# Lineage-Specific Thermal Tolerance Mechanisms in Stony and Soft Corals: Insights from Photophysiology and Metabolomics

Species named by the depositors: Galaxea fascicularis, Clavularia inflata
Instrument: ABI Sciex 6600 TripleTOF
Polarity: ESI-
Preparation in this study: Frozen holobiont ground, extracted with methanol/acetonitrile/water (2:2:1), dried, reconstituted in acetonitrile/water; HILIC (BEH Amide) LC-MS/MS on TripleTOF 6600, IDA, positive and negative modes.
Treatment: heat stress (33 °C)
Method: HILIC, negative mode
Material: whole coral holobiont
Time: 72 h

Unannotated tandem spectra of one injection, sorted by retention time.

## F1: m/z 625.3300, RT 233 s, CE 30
ions = [(625.3043, 24), (625.3283, 100), (625.3850, 24), (625.4057, 35)]

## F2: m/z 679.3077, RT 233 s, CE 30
ions = [(152.9972, 5), (331.0635, 13), (345.2462, 25), (470.1422, 10), (628.3557, 18), (661.2924, 36), (679.3074, 100)]

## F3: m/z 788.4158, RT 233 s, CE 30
ions = [(405.2867, 6), (725.3367, 21), (788.4258, 100)]

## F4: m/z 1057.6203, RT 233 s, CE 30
ions = [(541.1728, 5), (769.3765, 14), (997.5612, 13), (997.5989, 100)]

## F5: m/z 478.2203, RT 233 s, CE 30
ions = [(69.0338, 100)]

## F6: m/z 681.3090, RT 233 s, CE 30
ions = [(355.0310, 22), (599.3215, 100), (599.3482, 22), (621.2894, 39), (681.3072, 23)]

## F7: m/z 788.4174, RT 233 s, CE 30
ions = [(405.2732, 2), (676.3104, 2), (725.3065, 1), (725.3348, 2), (725.3593, 1), (788.4178, 100)]

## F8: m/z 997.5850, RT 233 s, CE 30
ions = [(541.1836, 10), (769.3513, 15), (769.3909, 100), (769.4291, 15), (787.3907, 66), (787.4271, 58), (788.4001, 31)]

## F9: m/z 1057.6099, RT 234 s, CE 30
ions = [(541.1696, 2), (769.4019, 3), (997.5503, 11), (997.6039, 100)]

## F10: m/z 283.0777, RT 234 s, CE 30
ions = [(59.0145, 5), (61.9888, 100)]

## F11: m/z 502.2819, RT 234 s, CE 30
ions = [(183.1491, 10), (209.1138, 11), (217.0001, 45), (227.1379, 29), (227.1559, 4), (428.2561, 100), (458.2640, 30)]

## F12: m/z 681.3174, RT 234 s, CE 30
ions = [(152.0410, 6), (355.0308, 9), (565.2526, 15), (599.3190, 100), (621.2702, 12), (621.3021, 36)]
